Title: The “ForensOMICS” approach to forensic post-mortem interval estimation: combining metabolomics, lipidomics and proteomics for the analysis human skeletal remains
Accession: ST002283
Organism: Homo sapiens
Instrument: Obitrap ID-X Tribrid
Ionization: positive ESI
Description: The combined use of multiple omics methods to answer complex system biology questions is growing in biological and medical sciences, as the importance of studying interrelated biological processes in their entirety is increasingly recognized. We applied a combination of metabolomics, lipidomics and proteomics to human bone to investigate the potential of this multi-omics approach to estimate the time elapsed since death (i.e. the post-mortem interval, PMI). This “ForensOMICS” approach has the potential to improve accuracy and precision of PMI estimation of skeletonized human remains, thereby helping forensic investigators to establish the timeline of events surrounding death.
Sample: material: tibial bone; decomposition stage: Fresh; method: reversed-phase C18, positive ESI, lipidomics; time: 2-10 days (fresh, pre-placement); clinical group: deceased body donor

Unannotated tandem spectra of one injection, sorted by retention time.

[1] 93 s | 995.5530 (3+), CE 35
995.5513 100
426.2473 81
173.4636 47
1279.7107 32
1280.2109 24
427.2503 17
1279.2064 13
233.1652 11
441.2511 10
469.2457 10
173.4542 10
1280.7096 10
985.9824 6
1544.7777 6
952.5611 6
1315.6683 5
171.0764 5
237.1346 5

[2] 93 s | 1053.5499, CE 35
171.0762 100
155.0813 62
143.0817 60
497.2652 55
366.8458 53
240.0250 46
598.8956 44
312.1173 43
127.0862 38
111.9412 34
115.9218 30

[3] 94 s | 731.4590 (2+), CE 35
133.0858 100
173.4630 58
177.1121 44
221.1383 22
547.3330 12
199.1255 10
127.0865 9
1180.7281 9
229.6521 9
131.0701 8
171.0764 8
283.1749 8
129.1024 7
155.0814 7
1004.6180 7
1093.6735 7
243.1513 6
265.1642 6

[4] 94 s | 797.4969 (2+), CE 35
173.4589 100
133.0858 60
177.1121 25
221.1384 20
780.3594 11
1386.5299 11
199.1255 10
1384.1569 10
329.0855 10
1191.0715 9
231.3045 9
1355.0129 8
328.9935 8
268.8209 8
171.0760 8
289.9867 8
553.6676 8
155.0812 7

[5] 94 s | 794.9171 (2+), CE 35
794.9190 100
173.4626 86
696.8564 55
169.1335 26
1132.5886 20
590.3397 18
1392.6976 17
233.1287 16
171.0765 14
226.1182 14
718.3985 13
576.2446 13
1393.7112 13
697.3532 13
155.0814 12
254.1140 11
946.5116 10
1248.7531 10

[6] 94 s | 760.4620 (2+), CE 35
173.4591 100
133.0858 100
547.3323 36
177.1119 31
283.1756 21
241.2161 21
226.1186 20
155.0816 18
129.1022 15
169.1337 14
743.5193 14
212.1390 13
268.1298 12
171.0764 12
283.1411 10
792.3140 10
546.3137 10
401.1798 9

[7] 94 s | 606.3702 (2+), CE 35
173.4617 100
133.0858 83
177.1122 30
283.1761 19
287.1490 16
239.1495 15
243.1230 12
371.2280 12
415.2536 10
331.1758 10
195.1228 10
155.0703 9
175.0967 8
113.0598 8
459.2808 7
111.0440 7
503.3061 7
589.3434 7

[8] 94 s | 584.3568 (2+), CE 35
133.0858 100
371.2286 51
173.4591 43
177.1121 42
241.2161 23
239.1488 19
567.3307 17
283.1746 15
195.1230 14
327.2016 13
567.8323 12
243.1238 11
287.1488 11
567.4067 10
221.1388 9
151.0966 9
155.0702 8
111.0439 8

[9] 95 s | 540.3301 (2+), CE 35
173.4611 100
133.0858 82
327.2016 66
177.1121 29
523.3836 18
103.0389 17
283.1751 16
287.1487 15
241.2165 15
523.4224 13
239.1493 12
195.1230 12
243.1225 10
111.0439 9
523.3029 9
341.1813 8
869.4971 7
175.0969 7

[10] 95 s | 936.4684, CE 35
127.0866 100
171.0764 78
129.1020 75
181.0972 74
226.1189 73
842.2755 67
446.9437 66
155.0815 64
655.3171 53
457.8434 53
242.0345 51
595.9277 51
308.7992 50
389.1143 48
241.0690 47
212.1021 46
143.0816 44
159.9518 42

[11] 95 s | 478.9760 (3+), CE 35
133.0858 100
173.4601 93
177.1122 69
221.1385 33
199.1258 24
283.1744 20
1312.5447 13
243.1508 13
393.2791 12
148.8304 12
635.5479 11
229.6517 10
717.4858 10
190.6212 10
212.6242 9
202.7177 9
140.4727 8
201.2449 8

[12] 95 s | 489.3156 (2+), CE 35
173.4579 100
133.0858 89
177.1123 39
781.4329 33
221.1385 31
472.3359 31
169.1336 27
127.0865 26
155.0989 19
780.4475 18
679.4185 18
173.4720 17
313.8586 16
724.4103 15
243.1512 15
159.1132 15
915.4070 14
155.0816 14

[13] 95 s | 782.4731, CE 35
89.0597 100
155.0817 79
133.0859 72
171.0763 69
547.6112 67
86.0599 62
86.0965 62
661.1620 61
143.1188 55
165.1013 54
240.1315 53
115.0865 51
188.2379 50
114.9135 48
135.9693 42
114.9594 37
87.0438 36
92.8611 31

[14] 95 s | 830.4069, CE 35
474.2039 100
155.0818 69
226.1191 68
679.8756 58
171.0772 56
152.0929 56
773.4543 55
689.2516 53
468.5394 52
595.0129 51
236.2627 51
473.4269 49
435.9026 47
238.8977 45
177.0425 44
110.1342 35
104.9871 27
89.0597 26

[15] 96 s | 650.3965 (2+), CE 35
133.0858 100
173.4589 52
177.1122 37
283.1754 23
327.2019 20
633.3621 19
155.0814 19
226.1185 18
195.1228 17
239.1487 14
171.0767 14
375.2034 13
503.3059 13
331.1757 12
242.1136 10
129.1024 9
268.1293 9
243.1226 9

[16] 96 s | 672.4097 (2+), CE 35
133.0858 100
459.2809 37
173.4588 29
177.1122 26
327.2018 21
241.2166 18
239.1489 17
283.1755 17
331.1760 12
415.2540 11
127.0865 11
473.2594 11
155.0815 10
655.4605 9
131.0703 8
375.2037 8
243.1227 8
195.1227 8

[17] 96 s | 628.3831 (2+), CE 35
133.0858 100
173.4578 50
415.2547 41
177.1122 33
241.2161 19
283.1752 18
327.2020 16
371.2292 16
429.2343 12
611.4327 12
173.4669 12
155.0701 11
195.1225 11
611.3550 10
221.1386 10
239.1488 10
287.1491 10
243.1231 10

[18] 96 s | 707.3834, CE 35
707.3907 100
127.0874 76
155.0824 62
129.1027 43
128.0714 41
226.1208 40
86.0970 38
171.0769 37
169.1346 35
341.1839 35
268.1308 33
169.0979 31
226.1566 29
115.0871 29
86.0603 27
285.1566 26
353.6757 26
197.1302 25

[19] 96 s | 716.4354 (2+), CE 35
173.4597 100
133.0859 70
177.1122 30
503.3082 21
284.1246 17
155.0815 15
127.0869 14
241.2163 13
239.1493 12
128.0707 12
327.2018 12
169.1339 12
287.1513 11
254.1491 11
1284.3368 10
454.2344 10
415.2545 9
1133.6549 9

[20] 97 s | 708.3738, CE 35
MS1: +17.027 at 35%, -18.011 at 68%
127.0873 100
296.1260 67
128.0711 62
171.0773 62
116.0713 60
226.1209 51
86.0968 51
255.7781 49
110.9564 48
168.7974 48
86.0604 48
226.1561 45
169.8689 44

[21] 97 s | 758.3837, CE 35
758.3915 100
127.0867 22
171.0767 20
667.2717 14
740.3523 14
226.1190 13
254.1141 13
671.3109 13
524.4197 13
647.0837 12
668.7421 12
268.1301 12
548.8262 12
155.0820 11
451.7595 11
558.0193 10
129.1022 9
86.0601 9

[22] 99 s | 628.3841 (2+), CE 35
173.4610 100
133.0859 60
415.2557 38
177.1120 27
241.2164 26
284.1249 15
226.1181 11
429.2309 11
327.2025 11
793.0934 10
529.2388 10
129.1021 10
227.1025 10
509.3632 9
127.0863 9
1057.7721 9
375.5409 9
128.0705 9

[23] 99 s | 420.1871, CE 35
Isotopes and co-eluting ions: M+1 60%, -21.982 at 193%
420.1881 100
70.0651 4
321.1255 4
149.0232 3
71.0855 3
86.0601 3
379.1631 2
89.0597 2
360.1661 2
278.1106 2
361.1485 2
374.1804 2
143.0817 2
221.7550 2
120.0806 2
280.3512 2
194.0898 2
404.6740 2

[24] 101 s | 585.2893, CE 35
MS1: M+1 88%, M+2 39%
585.2880 100
469.7253 9
363.7358 8
86.0964 8
89.0596 8
453.7307 7
425.7369 6
133.0862 5
128.0709 3
422.8162 3
315.8567 3
391.7304 3
129.1022 3
86.0601 3
440.7452 3
556.9703 3
532.2376 3
438.7260 2

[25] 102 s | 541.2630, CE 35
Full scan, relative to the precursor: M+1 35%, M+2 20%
541.2613 100
133.0859 7
89.0597 6
129.1024 5
86.0965 5
242.1503 5
326.1715 5
160.1080 5
128.0706 4
127.0865 4
72.0807 4
171.0767 4
102.1024 4
155.0816 4
328.2058 4
130.0974 3
477.2231 3
345.1210 3

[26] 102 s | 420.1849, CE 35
120.0808 100
321.1244 81
149.0233 76
70.0651 67
89.0594 49
150.0269 46
102.1022 42
402.2103 42
71.0854 41
72.0804 40
167.0557 39
325.3433 39
394.3950 38
151.0845 38
358.6990 37
292.3033 34
301.2806 33
106.8693 32

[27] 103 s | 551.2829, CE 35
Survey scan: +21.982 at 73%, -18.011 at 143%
128.0707 100
129.1024 96
310.1402 90
127.0865 72
193.0404 49
371.9745 48
243.8597 45
197.8013 45
310.8922 45
399.6824 44
545.3626 44
286.9844 44
535.1457 44
351.2608 44
222.1873 41
294.1075 40

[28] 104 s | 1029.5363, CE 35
1029.5400 100
685.0375 3
728.7692 3
131.1339 3
447.7463 3
921.5625 2
157.1923 2
140.9692 2
146.1139 2
121.8338 2
140.8666 2
136.0103 2
116.8481 1

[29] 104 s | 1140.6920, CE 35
133.0858 100
1140.6925 80
225.1271 76
762.8918 65
561.9978 64
840.8012 63
175.0959 62
177.1119 62
1049.0327 61
777.7293 61
737.8035 59
912.3171 59
197.2250 55
224.9644 54
359.0797 53
335.9942 51
115.9955 45
135.0933 42

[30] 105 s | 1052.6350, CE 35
105.0699 100
133.0860 66
269.1535 56
451.9169 52
234.0072 49
316.3158 46
488.5791 46
997.7543 45
221.1981 40
277.9628 39
207.7945 38
180.1327 37
121.0648 35
120.0805 34
131.9918 33
205.0638 33
154.1219 33
106.1048 32
